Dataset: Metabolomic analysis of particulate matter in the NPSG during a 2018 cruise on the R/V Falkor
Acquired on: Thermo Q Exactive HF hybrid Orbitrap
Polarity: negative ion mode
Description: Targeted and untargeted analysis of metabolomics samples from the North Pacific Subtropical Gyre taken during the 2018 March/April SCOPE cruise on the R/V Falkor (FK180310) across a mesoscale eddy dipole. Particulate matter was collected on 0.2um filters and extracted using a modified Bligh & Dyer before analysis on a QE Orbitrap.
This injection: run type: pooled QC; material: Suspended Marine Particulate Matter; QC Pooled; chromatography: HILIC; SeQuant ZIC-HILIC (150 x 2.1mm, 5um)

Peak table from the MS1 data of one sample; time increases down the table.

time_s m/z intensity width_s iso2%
67 738.759 1.6e5 6 -
67 178.933 1.2e5 5 -
67 285.135 1.2e5 8 -
67 311.169 1.1e5 34 -
68 229.108 1.6e5 51 -
68 200.173 1.3e5 21 -
68 156.942 1.0e5 16 -
68 134.071 8.2e4 9 -
68 231.124 8.0e4 5 -
69 130.040 4.7e5 5 -
69 120.056 4.5e5 15 -
69 118.040 4.2e5 5 -
69 105.045 3.8e5 6 -
69 148.051 3.6e5 7 -
69 157.051 3.2e5 9 -
69 171.067 2.9e5 15 -
69 133.051 2.2e5 6 -
69 227.380 2.0e5 19 -
69 146.071 1.9e5 14 -
69 144.056 1.4e5 12 -
69 83.049 1.3e5 22 -
70 147.067 2.7e5 6 -
70 99.019 1.9e5 13 -
70 162.067 1.7e5 20 -
70 172.957 1.7e5 22 -
70 97.040 1.0e5 25 -
71 181.958 1.4e5 32 -
71 100.039 1.4e5 13 -
71 134.972 1.1e5 35 -
71 215.074 6.9e4 6 -
71 227.092 1.0e5 10 -
72 305.124 9.5e4 10 -
73 60.974 2.0e5 34 -
73 336.328 1.7e5 84 -
73 199.097 1.3e5 30 -
73 206.937 1.2e5 27 -
74 347.172 2.3e5 67 -
74 246.898 1.1e5 8 -
75 60.870 6.4e5 18 -
75 114.935 5.0e5 15 -
75 119.034 9.3e4 9 -
77 235.082 8.4e4 7 -
78 579.811 1.2e5 14 -
78 124.998 1.0e5 10 -
79 61.017 2.6e5 6 -
80 101.034 1.5e5 40 -
80 303.145 1.5e5 15 -
80 157.086 1.1e5 8 -
80 283.906 1.8e5 17 -
80 189.113 1.2e5 15 -
80 185.118 8.7e4 10 -
80 157.015 8.6e4 8 -
81 61.017 7.0e5 5 -
81 150.055 9.0e4 9 -
82 60.967 6.9e5 20 -
82 117.055 1.1e5 31 -
82 222.915 1.1e5 12 -
82 123.970 1.1e5 19 -
83 375.203 1.4e5 63 -
83 331.177 1.2e5 31 -
84 61.005 2.4e5 17 -
84 85.998 1.4e5 15 -
84 100.039 1.2e5 28 -
84 182.955 1.2e5 27 -
84 168.004 1.1e5 32 -
85 65.013 4.2e5 20 -
85 148.051 3.2e5 9 -
85 147.066 2.0e5 27 -
85 61.009 1.8e5 12 -
85 111.044 1.1e5 17 -
85 261.135 9.4e4 13 -
85 90.009 7.5e4 6 -
85 134.071 7.3e4 5 -
86 75.008 1.8e5 71 -
86 76.990 1.6e5 22 -
86 114.019 1.5e5 22 -
87 163.062 3.0e5 24 -
87 110.035 2.4e5 14 -
87 133.051 2.1e5 25 -
87 227.376 1.8e5 9 -
87 122.035 1.7e5 30 -
87 144.056 1.4e5 20 -
87 121.040 1.1e5 9 -
88 205.159 8.1e4 5 -
89 80.916 1.5e5 41 -
89 515.832 1.3e5 34 -
89 227.202 1.2e5 34 -
89 301.130 1.0e5 7 -
90 95.024 1.7e5 15 -
90 119.034 1.3e5 29 -
90 548.818 1.2e5 22 -
90 151.039 9.6e4 5 -
90 83.049 1.5e5 28 -
90 225.113 8.6e4 8 -
91 82.029 4.4e5 16 -
91 150.066 2.9e5 12 -
91 124.051 1.8e5 19 -
91 305.125 1.2e5 10 -
93 136.051 3.0e5 17 -
93 111.055 2.5e5 16 -
